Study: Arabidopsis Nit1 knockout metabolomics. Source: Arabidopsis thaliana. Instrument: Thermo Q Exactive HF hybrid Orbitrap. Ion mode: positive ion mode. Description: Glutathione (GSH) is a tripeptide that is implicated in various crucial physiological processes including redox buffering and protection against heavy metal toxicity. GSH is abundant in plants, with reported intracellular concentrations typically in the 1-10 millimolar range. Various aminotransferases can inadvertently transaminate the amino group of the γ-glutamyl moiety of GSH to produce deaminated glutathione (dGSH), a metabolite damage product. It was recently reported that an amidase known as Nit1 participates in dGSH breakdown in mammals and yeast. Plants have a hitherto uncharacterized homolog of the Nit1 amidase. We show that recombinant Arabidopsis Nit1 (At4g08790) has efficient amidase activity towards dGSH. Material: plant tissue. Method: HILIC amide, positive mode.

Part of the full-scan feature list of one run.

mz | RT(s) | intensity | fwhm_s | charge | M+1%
130.0444 | 520 | 1.7e6 | 3 | - | -
85.0285 | 520 | 1.6e6 | 3 | - | -
150.0730 | 520 | 1.4e6 | 3 | - | -
148.5567 | 520 | 1.3e6 | 4 | - | -
147.5659 | 520 | 1.2e6 | 3 | - | -
105.0739 | 521 | 1.5e6 | 2 | - | -
153.0918 | 521 | 1.4e6 | 3 | - | -
86.0570 | 521 | 8.2e5 | 2 | - | -
218.1138 | 521 | 2.8e6 | 4 | - | -
279.1012 | 521 | 2.0e6 | 3 | - | -
228.1708 | 521 | 1.9e6 | 3 | - | -
352.1176 | 521 | 1.5e6 | 3 | - | -
264.1081 | 521 | 9.1e5 | 5 | - | -
322.1433 | 521 | 8.6e5 | 3 | - | -
162.0762 | 521 | 6.9e6 | 8 | 1 | 6
88.0758 | 521 | 5.3e6 | 7 | - | -
124.0395 | 521 | 4.9e6 | 3 | - | -
220.0819 | 521 | 4.5e6 | 3 | - | -
180.0868 | 521 | 3.1e6 | 8 | - | -
425.2035 | 521 | 1.7e6 | 4 | - | -
70.0653 | 522 | 2.5e6 | 2 | - | -
172.1447 | 522 | 2.2e6 | 3 | - | -
158.0927 | 522 | 1.1e6 | 3 | - | -
296.1344 | 522 | 1.1e6 | 4 | - | -
102.1278 | 522 | 1.1e6 | 8 | - | -
177.1002 | 523 | 6.5e6 | 3 | - | -
116.0707 | 523 | 6.4e6 | 4 | - | -
280.0852 | 523 | 5.8e6 | 2 | 1 | 10
229.1298 | 523 | 4.4e6 | 2 | 1 | 12
321.1772 | 523 | 3.8e6 | 3 | 1 | 6
115.0868 | 523 | 3.5e6 | 3 | - | -
114.0551 | 523 | 2.9e6 | 3 | - | -
133.0972 | 523 | 2.1e6 | 4 | - | -
130.0976 | 523 | 1.5e6 | 6 | - | -
160.0739 | 523 | 1.4e6 | 3 | - | -
142.0977 | 523 | 1.4e6 | 4 | - | -
368.7342 | 523 | 1.2e6 | 3 | 2 | 40
185.1650 | 523 | 1.1e6 | 2 | - | -
293.1347 | 523 | 1.1e6 | 3 | - | -
175.4619 | 523 | 1.0e6 | 2 | - | -
176.7480 | 523 | 9.5e5 | 2 | - | -
218.0663 | 523 | 9.0e5 | 3 | - | -
141.0659 | 523 | 8.6e5 | 3 | - | -
173.2832 | 523 | 8.5e5 | 2 | - | -
178.9922 | 523 | 8.5e5 | 4 | - | -
373.1812 | 523 | 1.9e6 | 2 | - | -
441.1553 | 523 | 9.0e5 | 2 | - | -
232.2023 | 523 | 2.9e6 | 3 | 1 | 13
280.1438 | 523 | 2.4e6 | 3 | 2 | 25
118.0864 | 524 | 2.8e6 | 17 | - | -
198.0968 | 524 | 1.2e6 | 3 | - | -
261.1560 | 524 | 8.2e5 | 4 | - | -
171.1493 | 525 | 5.5e6 | 3 | 1 | 11
202.1664 | 525 | 2.6e6 | 3 | - | -
74.0965 | 525 | 2.3e6 | 14 | - | -
391.1593 | 525 | 1.7e6 | 4 | - | -
132.0479 | 525 | 1.2e6 | 7 | - | -
198.0527 | 526 | 9.3e5 | 3 | - | -
244.2022 | 526 | 7.1e6 | 3 | 1 | 13
88.0758 | 526 | 6.2e6 | 4 | - | -
282.1186 | 526 | 3.7e6 | 3 | 1 | 9
301.1696 | 526 | 3.4e6 | 3 | 1 | 13
164.0919 | 526 | 3.1e6 | 4 | - | -
277.1397 | 526 | 2.0e6 | 3 | - | -
431.1193 | 526 | 1.8e6 | 3 | - | -
275.1715 | 526 | 1.7e6 | 4 | - | -
124.0871 | 526 | 1.6e6 | 3 | - | -
238.0452 | 526 | 1.6e6 | 3 | - | -
425.1164 | 526 | 1.5e6 | 2 | - | -
389.1558 | 526 | 1.3e6 | 2 | - | -
315.1013 | 526 | 1.0e6 | 6 | - | -
302.1351 | 526 | 8.3e5 | 6 | - | -
277.1874 | 527 | 6.9e6 | 2 | 1 | 10
309.1295 | 527 | 4.3e6 | 2 | - | -
221.1135 | 527 | 3.5e6 | 2 | - | -
252.1080 | 527 | 3.3e6 | 2 | 1 | 10
246.0611 | 527 | 2.1e6 | 4 | - | -
234.0975 | 527 | 1.5e6 | 2 | - | -
114.1027 | 527 | 1.5e6 | 2 | - | -
280.1030 | 527 | 1.4e6 | 2 | - | -
333.1773 | 527 | 9.8e5 | 2 | - | -
254.0191 | 527 | 9.4e5 | 3 | - | -
337.1608 | 527 | 8.7e5 | 3 | - | -
132.1323 | 527 | 6.8e6 | 2 | - | -
204.1477 | 527 | 1.3e6 | 2 | - | -
74.0601 | 527 | 8.9e5 | 6 | - | -
72.0808 | 527 | 6.3e6 | 1 | - | -
129.3132 | 528 | 4.9e6 | 3 | 1 | 15
73.0842 | 528 | 1.1e6 | 5 | - | -
524.5212 | 529 | 7.0e6 | 3 | - | -
66.0684 | 529 | 6.7e6 | 2 | - | -
131.5428 | 529 | 4.9e6 | 4 | - | -
132.9821 | 529 | 4.9e6 | 4 | - | -
130.7182 | 529 | 4.2e6 | 2 | - | -
360.1505 | 529 | 2.0e6 | 11 | - | -
73.0637 | 529 | 1.4e6 | 3 | - | -
615.2416 | 529 | 6.5e6 | 2 | 1 | 30
248.2083 | 529 | 1.5e6 | 7 | - | -
129.8769 | 529 | 1.4e6 | 3 | - | -
132.3994 | 529 | 1.2e6 | 3 | - | -
97.0761 | 529 | 6.2e6 | 5 | - | -
130.7167 | 529 | 5.0e6 | 3 | - | -
131.5443 | 529 | 4.6e6 | 4 | - | -
115.0997 | 529 | 3.0e6 | 6 | - | -
577.4698 | 529 | 1.7e6 | 2 | - | -
153.1113 | 529 | 1.5e6 | 2 | - | -
132.9843 | 530 | 4.1e6 | 2 | - | -
297.2279 | 530 | 3.4e6 | 6 | - | -
261.2512 | 530 | 3.1e6 | 3 | - | -
325.2504 | 530 | 1.6e6 | 2 | - | -
189.1731 | 530 | 2.1e6 | 3 | - | -
131.1572 | 531 | 5.9e6 | 5 | - | -
433.2651 | 531 | 1.3e6 | 3 | - | -
88.0758 | 532 | 5.5e6 | 6 | - | -
204.1478 | 532 | 1.4e6 | 6 | - | -
100.0758 | 532 | 7.4e6 | 7 | - | -
333.2724 | 532 | 5.5e6 | 3 | 1 | 17
173.0211 | 532 | 1.7e6 | 4 | - | -
180.0319 | 532 | 1.1e6 | 2 | - | -
131.1572 | 533 | 2.7e6 | 6 | - | -
180.0868 | 533 | 2.6e6 | 5 | - | -
162.0763 | 533 | 2.4e6 | 6 | - | -
299.2251 | 533 | 9.8e5 | 6 | - | -
348.0707 | 534 | 5.8e6 | 5 | 1 | 13
301.1146 | 535 | 2.2e6 | 3 | - | -
244.2023 | 535 | 2.0e6 | 4 | - | -
277.1873 | 535 | 1.2e6 | 4 | - | -
328.2112 | 535 | 9.8e5 | 2 | - | -
172.0718 | 535 | 9.7e5 | 4 | - | -
183.0865 | 535 | 8.5e5 | 3 | - | -
263.0335 | 535 | 8.2e5 | 3 | - | -
88.0758 | 536 | 5.6e6 | 4 | - | -
161.1398 | 536 | 2.3e6 | 3 | - | -
189.1731 | 536 | 8.9e5 | 4 | - | -
116.0707 | 536 | 2.2e6 | 13 | - | -
187.1443 | 536 | 1.0e6 | 4 | - | -
131.5443 | 536 | 8.5e5 | 4 | - | -
170.0926 | 537 | 3.8e6 | 6 | 1 | 5
337.1244 | 537 | 2.3e6 | 3 | - | -
289.1510 | 537 | 2.0e6 | 4 | 1 | 16
615.1752 | 537 | 1.5e6 | 2 | 1 | 26
77.0211 | 537 | 8.8e5 | 3 | - | -
286.1135 | 537 | 1.9e6 | 3 | - | -
218.1138 | 537 | 9.2e5 | 3 | - | -
168.9898 | 538 | 1.5e6 | 4 | - | -
330.0734 | 538 | 1.3e6 | 4 | - | -
251.0699 | 539 | 2.4e6 | 3 | - | -
325.0436 | 539 | 1.8e6 | 4 | - | -
131.1241 | 539 | 4.5e6 | 4 | - | -
231.0979 | 539 | 2.3e6 | 4 | 1 | 7
146.0814 | 539 | 9.5e5 | 18 | - | -
132.0479 | 539 | 8.9e5 | 29 | - | -
131.1578 | 540 | 9.8e5 | 5 | - | -
156.0422 | 540 | 8.5e5 | 6 | - | -
100.0758 | 540 | 7.5e6 | 5 | - | -
199.1317 | 541 | 4.8e6 | 3 | 2 | 25
256.1295 | 541 | 1.1e6 | 9 | - | -
266.0750 | 541 | 1.5e6 | 3 | - | -
61.0219 | 541 | 1.1e6 | 3 | - | -
245.0902 | 541 | 1.1e6 | 3 | - | -
206.1522 | 542 | 4.5e6 | 5 | 2 | 25
170.0578 | 542 | 2.3e6 | 6 | - | -
163.1330 | 542 | 2.3e6 | 53 | - | -
194.1542 | 542 | 1.4e6 | 29 | - | -
187.0714 | 542 | 7.5e6 | 2 | 1 | 6
205.0822 | 542 | 4.7e6 | 7 | - | -
258.1104 | 542 | 4.7e6 | 12 | - | -
198.0891 | 542 | 2.0e6 | 9 | - | -
746.2362 | 542 | 1.5e6 | 3 | 1 | 35
189.1599 | 542 | 8.4e5 | 5 | - | -
141.0005 | 543 | 2.2e6 | 20 | - | -
206.0553 | 543 | 1.4e6 | 4 | - | -
212.1050 | 543 | 3.0e6 | 5 | - | -
353.1241 | 543 | 2.6e6 | 3 | - | -
492.1957 | 543 | 2.1e6 | 3 | - | -
339.1086 | 543 | 1.5e6 | 3 | - | -
222.0295 | 543 | 1.1e6 | 4 | - | -
166.0711 | 543 | 1.0e6 | 4 | - | -
381.1555 | 543 | 8.9e5 | 2 | - | -
175.1191 | 544 | 1.1e6 | 9 | - | -
91.7829 | 544 | 1.0e6 | 3 | - | -
321.1295 | 544 | 5.8e6 | 2 | 1 | 9
181.0614 | 544 | 1.5e6 | 3 | - | -
187.1615 | 544 | 1.4e6 | 5 | - | -
304.1507 | 544 | 3.6e6 | 2 | - | -
91.0582 | 544 | 3.6e6 | 3 | - | -
124.9999 | 544 | 3.5e6 | 4 | - | -
119.0532 | 544 | 2.4e6 | 3 | - | -
86.0965 | 544 | 1.7e6 | 4 | - | -
262.0509 | 544 | 1.2e6 | 2 | - | -
136.0575 | 545 | 2.4e6 | 3 | - | -
296.1609 | 545 | 2.1e6 | 2 | - | -
104.1071 | 545 | 1.4e6 | 4 | - | -
244.2023 | 545 | 1.2e6 | 2 | - | -
365.1672 | 545 | 9.7e5 | 2 | - | -
74.0237 | 545 | 7.5e6 | 4 | - | -
289.2239 | 545 | 1.4e6 | 2 | - | -
183.3868 | 545 | 1.2e6 | 2 | - | -
184.7634 | 545 | 1.1e6 | 4 | - | -
70.0289 | 545 | 9.9e5 | 3 | - | -
185.1284 | 546 | 6.8e6 | 3 | 2 | 25
72.0809 | 546 | 5.0e6 | 2 | - | -
185.0709 | 546 | 4.1e6 | 4 | - | -
60.0559 | 546 | 1.5e6 | 2 | - | -
187.1644 | 546 | 1.4e6 | 4 | - | -
305.1458 | 546 | 1.1e6 | 3 | - | -
233.6551 | 546 | 1.1e6 | 2 | - | -
97.0762 | 546 | 1.1e6 | 2 | - | -
129.3137 | 546 | 8.9e5 | 2 | - | -
236.0741 | 546 | 8.5e5 | 2 | - | -
369.2500 | 546 | 5.4e6 | 4 | 1 | 18
358.2536 | 546 | 3.9e6 | 4 | 1 | 9
184.0583 | 546 | 2.1e6 | 5 | - | -
181.0589 | 546 | 1.5e6 | 3 | - | -
183.3893 | 546 | 1.3e6 | 4 | - | -
273.1084 | 546 | 4.4e6 | 4 | - | -
77.2806 | 546 | 2.7e6 | 5 | - | -
163.0713 | 546 | 1.9e6 | 3 | - | -
323.1089 | 546 | 1.8e6 | 3 | - | -
77.2820 | 546 | 1.5e6 | 5 | - | -
184.7609 | 546 | 1.4e6 | 3 | - | -
180.0869 | 546 | 8.1e5 | 5 | - | -
142.0265 | 547 | 2.7e6 | 9 | - | -
321.1774 | 547 | 1.2e6 | 3 | - | -
174.1603 | 547 | 1.1e6 | 3 | - | -
158.0272 | 547 | 6.0e6 | 16 | - | -
172.1208 | 547 | 2.8e6 | 2 | - | -
343.2340 | 547 | 1.9e6 | 2 | - | -
134.0519 | 547 | 1.0e6 | 5 | - | -
261.0542 | 548 | 1.0e6 | 3 | - | -
358.2104 | 548 | 1.8e6 | 2 | - | -
309.1457 | 548 | 1.5e6 | 4 | - | -
176.1413 | 548 | 1.2e6 | 2 | - | -
88.0758 | 548 | 4.4e6 | 2 | - | -
130.0864 | 549 | 6.9e6 | 2 | - | -
190.1319 | 549 | 2.1e6 | 2 | - | -
258.1561 | 549 | 1.8e6 | 4 | - | -
372.2009 | 549 | 1.6e6 | 2 | - | -
188.1508 | 549 | 1.0e6 | 2 | - | -
205.0822 | 549 | 4.9e6 | 6 | - | -
252.1080 | 549 | 3.3e6 | 3 | - | -
102.1279 | 549 | 1.0e6 | 16 | - | -
270.1006 | 549 | 9.8e5 | 2 | - | -
321.1295 | 550 | 6.7e6 | 3 | 1 | 13
84.0809 | 550 | 2.6e6 | 3 | - | -
344.1345 | 550 | 1.0e6 | 2 | - | -
186.0218 | 550 | 8.7e5 | 2 | - | -
190.1574 | 550 | 5.0e6 | 2 | - | -
360.1505 | 550 | 1.7e6 | 4 | - | -
238.0923 | 551 | 2.1e6 | 9 | - | -
222.0609 | 551 | 1.6e6 | 4 | - | -
233.1611 | 551 | 9.9e5 | 3 | - | -
192.3791 | 551 | 8.5e5 | 3 | - | -
128.0707 | 551 | 7.3e6 | 3 | 1 | 7
266.0875 | 551 | 1.4e6 | 4 | - | -
256.1295 | 551 | 1.3e6 | 10 | - | -
129.0660 | 551 | 1.1e6 | 17 | - | -
180.0879 | 551 | 1.1e6 | 3 | - | -
244.1661 | 552 | 1.5e6 | 2 | - | -
124.0960 | 552 | 1.5e6 | 2 | - | -
118.0864 | 552 | 2.6e6 | 10 | - | -
177.0872 | 553 | 4.4e6 | 4 | 1 | 7
395.1302 | 553 | 3.8e6 | 3 | 1 | 16
220.0819 | 553 | 3.3e6 | 8 | - | -
290.0987 | 553 | 1.9e6 | 4 | - | -
434.1875 | 553 | 1.7e6 | 3 | 1 | 15
439.1427 | 553 | 9.4e5 | 2 | - | -
256.0853 | 553 | 5.8e6 | 3 | 1 | 10
263.0877 | 553 | 5.5e6 | 9 | - | -
250.0924 | 553 | 4.7e6 | 7 | 1 | 11
259.0928 | 553 | 4.1e6 | 7 | 1 | 12
219.0978 | 553 | 2.3e6 | 11 | - | -
204.0869 | 553 | 1.2e6 | 11 | - | -
89.1074 | 553 | 9.8e5 | 2 | - | -
284.0804 | 553 | 8.3e5 | 2 | - | -
204.0984 | 553 | 8.6e5 | 3 | - | -
88.0758 | 554 | 5.5e6 | 8 | 1 | 6
118.0864 | 554 | 2.7e6 | 9 | - | -
84.0445 | 554 | 2.6e6 | 2 | 1 | 5
260.1720 | 554 | 2.0e6 | 2 | 1 | 12
235.0928 | 554 | 1.8e6 | 4 | - | -
231.0979 | 554 | 9.2e5 | 5 | - | -
305.1459 | 555 | 5.6e6 | 5 | 1 | 12
492.1928 | 555 | 1.9e6 | 3 | 1 | 22
247.1403 | 555 | 1.5e6 | 4 | - | -
344.1951 | 555 | 1.0e6 | 3 | - | -
100.0758 | 555 | 7.5e6 | 7 | - | -
216.0856 | 555 | 6.0e6 | 6 | - | -
232.1198 | 555 | 1.3e6 | 14 | - | -
522.2034 | 556 | 9.0e5 | 3 | 1 | 32
196.0641 | 556 | 8.8e5 | 9 | - | -
293.0983 | 556 | 3.4e6 | 8 | 1 | 13
263.1716 | 556 | 2.9e6 | 4 | 1 | 11
338.1560 | 556 | 2.0e6 | 4 | 1 | 24
431.2618 | 556 | 1.9e6 | 3 | 1 | 23
234.1087 | 556 | 1.1e6 | 2 | - | -
285.1194 | 556 | 9.9e5 | 2 | - | -
293.1066 | 556 | 9.0e5 | 5 | - | -
292.1693 | 556 | 1.3e6 | 2 | - | -
100.0758 | 557 | 7.1e6 | 5 | - | -
156.0666 | 557 | 9.0e5 | 5 | - | -
156.0845 | 558 | 1.7e6 | 5 | - | -
74.0601 | 558 | 3.6e6 | 5 | - | -
178.0587 | 558 | 8.8e5 | 5 | - | -
84.0445 | 558 | 3.7e6 | 6 | 1 | 6
74.0238 | 558 | 2.9e6 | 4 | - | -
327.1410 | 558 | 1.2e6 | 2 | - | -
161.5359 | 558 | 1.1e6 | 3 | - | -
164.6524 | 558 | 8.4e5 | 3 | - | -
163.4993 | 558 | 8.4e5 | 4 | - | -
347.1404 | 559 | 2.5e6 | 4 | - | -
111.0554 | 559 | 1.5e6 | 5 | - | -
166.6726 | 559 | 9.8e5 | 3 | - | -
119.0527 | 559 | 8.6e5 | 4 | - | -
165.0737 | 559 | 5.2e6 | 4 | - | -
295.0599 | 559 | 2.4e6 | 3 | - | -
277.1033 | 560 | 2.5e6 | 2 | - | -
204.0869 | 560 | 1.4e6 | 3 | - | -
95.0605 | 560 | 8.6e5 | 5 | - | -
170.0926 | 561 | 5.0e6 | 2 | - | -
157.0744 | 561 | 3.1e6 | 5 | - | -
277.1510 | 561 | 2.0e6 | 2 | - | -
116.0706 | 562 | 6.0e6 | 1 | - | -
248.1971 | 562 | 1.7e6 | 3 | - | -
343.1237 | 562 | 1.5e6 | 2 | - | -
127.0979 | 562 | 1.1e6 | 2 | - | -
307.1980 | 562 | 1.0e6 | 2 | - | -
132.1325 | 562 | 9.3e5 | 3 | - | -
114.1028 | 562 | 2.4e6 | 13 | - | -
172.3238 | 563 | 4.5e6 | 3 | - | -
87.3075 | 563 | 1.5e6 | 4 | - | -
70.0654 | 563 | 6.7e6 | 4 | - | -
177.9824 | 563 | 3.6e6 | 4 | - | -
157.1084 | 563 | 3.1e6 | 4 | - | -
70.0642 | 563 | 1.1e6 | 2 | - | -
697.4547 | 563 | 5.4e6 | 3 | 1 | 40
87.3058 | 563 | 2.5e6 | 4 | - | -
74.0239 | 563 | 1.6e6 | 3 | - | -
73.0638 | 563 | 1.4e6 | 3 | - | -
177.0822 | 563 | 1.2e6 | 4 | - | -
173.1881 | 563 | 1.1e6 | 4 | - | -
177.9856 | 564 | 4.5e6 | 4 | - | -
172.3209 | 564 | 4.4e6 | 4 | - | -
621.3195 | 564 | 1.8e6 | 2 | - | -
621.4586 | 564 | 1.2e6 | 4 | - | -
174.4828 | 564 | 4.0e6 | 5 | - | -
175.7589 | 564 | 3.8e6 | 5 | - | -
177.1192 | 564 | 2.4e6 | 6 | - | -
60.0560 | 564 | 1.2e6 | 3 | - | -
87.0794 | 564 | 1.1e6 | 4 | - | -
174.4857 | 565 | 2.1e6 | 4 | - | -
175.7559 | 565 | 2.0e6 | 4 | - | -
197.1013 | 566 | 1.9e6 | 5 | - | -
85.0762 | 566 | 1.7e6 | 5 | - | -
113.0710 | 566 | 1.7e6 | 6 | - | -
112.0871 | 566 | 2.1e6 | 11 | - | -
191.0663 | 566 | 1.0e6 | 2 | - | -
235.1845 | 566 | 8.2e5 | 3 | - | -
87.0794 | 566 | 8.4e5 | 2 | - | -
278.0640 | 567 | 8.8e5 | 2 | - | -
109.0286 | 568 | 5.5e6 | 3 | 1 | 11
175.1641 | 568 | 1.9e6 | 3 | - | -
145.0497 | 568 | 8.7e5 | 5 | - | -
243.0268 | 568 | 3.1e6 | 3 | - | -
325.1134 | 568 | 1.7e6 | 2 | - | -
97.0286 | 568 | 1.3e6 | 3 | - | -
260.0536 | 568 | 1.2e6 | 2 | - | -
127.0391 | 568 | 1.2e6 | 2 | - | -
343.1241 | 568 | 1.2e6 | 2 | - | -
85.0285 | 568 | 1.1e6 | 3 | - | -
163.0603 | 568 | 8.5e5 | 2 | - | -
244.0932 | 568 | 1.8e6 | 3 | - | -
72.0809 | 568 | 1.6e6 | 15 | - | -
351.2133 | 569 | 2.5e6 | 5 | - | -
275.0530 | 569 | 2.4e6 | 2 | - | -
246.1816 | 569 | 1.2e6 | 3 | - | -
133.0609 | 569 | 1.0e6 | 4 | - | -
651.2823 | 569 | 9.5e5 | 2 | - | -
292.1981 | 569 | 8.4e5 | 9 | - | -
276.1195 | 569 | 2.9e6 | 3 | - | -
129.1024 | 570 | 4.1e6 | 3 | - | -
148.1103 | 570 | 2.0e6 | 3 | - | -
355.1552 | 571 | 7.3e6 | 4 | 1 | 15
304.2234 | 571 | 5.1e6 | 3 | 1 | 19
350.2289 | 571 | 1.4e6 | 2 | - | -
786.1655 | 571 | 1.0e6 | 2 | - | -
189.1350 | 571 | 1.5e6 | 8 | - | -
221.1498 | 571 | 1.3e6 | 5 | - | -
307.1615 | 571 | 1.2e6 | 5 | - | -
175.0789 | 571 | 1.1e6 | 3 | - | -
203.1507 | 571 | 1.0e6 | 4 | - | -
308.2184 | 571 | 9.3e5 | 4 | - | -
293.2339 | 571 | 8.8e5 | 6 | - | -
88.0758 | 571 | 5.2e6 | 19 | 1 | 4
318.2026 | 571 | 1.6e6 | 2 | - | -
106.0500 | 572 | 1.0e6 | 23 | - | -
393.2349 | 573 | 5.1e6 | 3 | - | -
134.0944 | 573 | 3.8e6 | 3 | - | -
203.1028 | 573 | 2.9e6 | 3 | - | -
97.0762 | 573 | 2.2e6 | 3 | - | -
